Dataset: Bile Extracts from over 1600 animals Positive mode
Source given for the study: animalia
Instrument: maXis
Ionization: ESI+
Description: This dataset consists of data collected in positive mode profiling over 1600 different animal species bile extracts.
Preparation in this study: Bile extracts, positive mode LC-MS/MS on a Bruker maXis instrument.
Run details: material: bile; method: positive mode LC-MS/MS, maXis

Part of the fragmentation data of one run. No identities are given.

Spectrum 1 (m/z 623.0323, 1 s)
289.943 (9)
331.954 (11)
351.958 (9)
393.969 (24)
413.977 (17)
415.971 (14)
455.987 (24)
457.983 (7)
475.998 (23)
477.990 (39)
540.005 (100)
541.006 (17)
558.017 (35)
623.033 (96)

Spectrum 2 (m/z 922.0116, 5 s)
132.993 (2)
301.139 (21)
302.142 (2)
353.137 (3)
413.267 (4)
414.262 (3)
644.017 (4)
677.990 (3)
790.020 (3)
922.016 (100)

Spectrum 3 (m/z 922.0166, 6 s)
301.084 (3)
301.139 (23)
302.149 (3)
342.145 (3)
644.018 (3)
789.990 (4)
922.012 (100)

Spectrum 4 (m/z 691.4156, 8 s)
301.089 (14)
301.140 (71)
302.117 (8)
302.150 (9)
358.196 (5)
413.188 (6)
413.267 (100)
414.226 (6)
414.276 (28)
563.029 (6)
622.020 (8)
689.071 (5)

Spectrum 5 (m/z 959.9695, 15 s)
104.106 (39)
106.948 (5)
207.211 (4)
221.019 (28)
222.005 (5)
236.992 (22)
280.089 (72)
281.086 (9)
281.103 (8)
296.067 (100)
297.067 (11)
298.063 (5)
302.071 (5)
537.201 (9)

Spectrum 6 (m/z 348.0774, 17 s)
104.106 (14)
140.073 (3)
198.966 (3)
221.019 (100)
222.013 (4)
280.092 (27)

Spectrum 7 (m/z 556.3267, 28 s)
110.065 (6)
120.081 (8)
147.086 (6)
149.017 (6)
188.987 (7)
189.017 (14)
280.097 (7)
299.968 (5)
301.141 (24)
302.086 (5)
413.268 (100)
414.275 (24)
415.278 (6)
525.138 (5)

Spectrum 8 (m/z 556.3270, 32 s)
103.061 (5)
120.081 (7)
141.061 (4)
149.019 (9)
166.086 (5)
171.004 (5)
184.074 (4)
189.010 (9)
221.017 (4)
301.138 (35)
413.265 (100)
414.178 (5)
414.267 (24)
415.276 (7)

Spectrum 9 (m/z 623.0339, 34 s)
331.952 (14)
351.959 (10)
393.973 (29)
413.972 (12)
415.974 (14)
455.986 (20)
457.977 (9)
475.993 (24)
477.990 (42)
478.993 (6)
540.005 (100)
541.005 (14)
558.020 (33)
623.035 (96)

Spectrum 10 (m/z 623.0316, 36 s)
290.928 (5)
331.954 (10)
351.962 (8)
393.968 (22)
413.978 (16)
415.971 (17)
455.986 (19)
475.994 (21)
477.988 (44)
478.978 (6)
540.006 (100)
541.009 (16)
558.013 (32)
623.032 (94)

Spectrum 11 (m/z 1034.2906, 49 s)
280.093 (2)
301.107 (4)
301.140 (10)
302.142 (3)
309.134 (2)
413.066 (2)
413.263 (100)
414.269 (27)
415.277 (5)
431.273 (3)
644.021 (5)
701.899 (2)
770.269 (2)

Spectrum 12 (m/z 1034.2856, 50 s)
104.108 (6)
209.074 (3)
301.144 (10)
413.193 (11)
413.265 (100)
414.271 (29)
415.271 (7)
667.584 (4)
